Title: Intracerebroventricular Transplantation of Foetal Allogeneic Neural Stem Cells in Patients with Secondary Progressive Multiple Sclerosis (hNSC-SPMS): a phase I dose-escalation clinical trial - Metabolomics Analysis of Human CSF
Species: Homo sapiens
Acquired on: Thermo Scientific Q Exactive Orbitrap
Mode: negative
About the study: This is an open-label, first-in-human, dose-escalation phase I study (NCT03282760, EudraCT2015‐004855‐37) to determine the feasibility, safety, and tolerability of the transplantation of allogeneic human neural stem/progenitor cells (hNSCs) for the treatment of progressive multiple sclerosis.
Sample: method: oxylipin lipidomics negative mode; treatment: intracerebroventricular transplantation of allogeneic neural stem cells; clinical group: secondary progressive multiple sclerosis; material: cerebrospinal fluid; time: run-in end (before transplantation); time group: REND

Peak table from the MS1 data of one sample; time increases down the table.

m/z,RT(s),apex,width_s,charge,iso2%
345.032,171,6.0e4,2,-,-
353.014,171,5.8e4,2,-,-
367.014,171,4.7e4,2,-,-
355.011,171,2.6e4,2,-,-
118.926,171,5.0e4,4,-,-
152.978,172,5.0e4,71,-,-
251.096,173,2.9e4,7,-,-
250.982,173,2.1e4,65,-,-
205.988,173,2.5e4,68,-,-
369.174,173,4.4e4,2,-,-
183.912,173,2.1e4,57,-,-
118.926,176,4.9e4,3,-,-
222.085,176,2.4e4,9,-,-
304.040,178,3.7e4,4,-,-
269.140,178,2.2e4,7,-,-
273.171,179,6.0e4,13,1,-
173.118,179,1.0e5,36,-,-
115.919,180,2.9e5,91,-,-
281.137,180,3.8e4,8,-,-
257.914,180,2.1e4,51,-,-
377.004,180,2.5e4,3,-,-
304.965,180,2.4e4,3,-,-
118.926,181,4.8e4,4,-,-
221.082,181,1.9e5,5,-,-
303.003,181,6.8e4,3,-,-
347.011,181,6.1e4,2,-,-
289.070,181,3.7e4,4,-,-
264.030,181,2.1e4,46,-,-
302.005,182,9.2e4,2,-,-
282.995,182,6.5e4,3,-,-
336.983,182,2.4e4,2,-,-
116.920,183,4.3e4,84,-,-
299.187,183,3.5e4,7,-,-
255.160,183,2.2e4,56,-,-
317.197,184,5.8e4,2,-,-
211.134,184,2.8e4,17,-,-
114.935,184,2.2e4,61,-,-
375.025,185,2.3e5,4,1,18
357.014,185,1.0e5,4,1,18
127.039,185,2.5e4,5,-,-
253.217,185,2.3e4,51,-,-
229.144,185,1.2e5,7,1,-
365.035,186,3.0e4,2,-,-
315.058,186,2.3e5,3,-,-
403.946,186,1.5e5,2,1,40
351.035,186,1.1e5,2,1,42
413.975,186,7.7e4,2,-,-
291.016,186,7.6e4,2,-,-
295.155,186,5.3e4,3,-,-
316.057,186,5.2e4,3,-,-
118.926,186,5.2e4,12,-,-
300.043,186,4.7e4,3,-,-
385.021,186,4.4e4,2,-,-
317.054,186,3.5e4,2,-,-
439.153,186,3.4e4,9,-,-
359.022,186,2.6e4,2,-,-
261.075,187,2.8e5,3,1,-
217.084,187,2.5e4,3,-,-
323.045,187,2.5e4,3,-,-
319.033,187,2.2e4,2,-,-
329.062,187,5.7e4,3,-,-
151.112,187,3.8e4,3,-,-
307.080,187,3.3e4,3,-,-
351.106,187,2.5e4,2,-,-
249.113,187,5.1e4,6,-,-
166.087,187,3.0e4,143,-,-
256.192,189,3.1e4,2,-,-
221.118,189,1.3e5,7,1,-
289.106,189,3.8e4,7,-,-
218.119,189,3.6e4,2,-,-
252.107,189,2.6e4,3,-,-
259.119,191,2.3e4,5,-,-
427.234,192,4.7e4,3,-,-
223.134,192,2.2e5,2,1,-
473.240,192,7.0e4,2,-,-
127.039,192,2.4e4,3,-,-
315.181,192,1.2e5,3,1,-
215.165,192,6.0e4,11,-,-
337.164,192,2.5e4,3,-,-
209.154,193,1.5e5,3,1,-
253.145,193,8.1e4,4,-,-
321.132,193,2.6e4,3,-,-
271.192,195,2.5e4,9,-,-
127.039,195,2.9e4,4,-,-
193.086,196,1.2e5,3,-,-
300.026,196,5.8e4,7,-,-
427.032,196,3.6e4,3,-,-
327.182,196,2.2e4,17,-,-
359.022,196,5.9e4,2,-,-
413.975,196,1.7e5,3,1,15
225.031,196,1.1e5,3,-,-
370.977,196,8.6e4,2,-,-
684.036,196,8.4e4,2,1,-
226.024,196,7.7e4,3,-,-
371.975,196,6.7e4,2,-,-
293.013,196,6.1e4,2,-,-
255.054,196,5.3e4,3,-,-
405.089,196,4.7e4,2,-,-
301.024,196,4.6e4,6,-,-
255.197,196,4.3e4,127,-,-
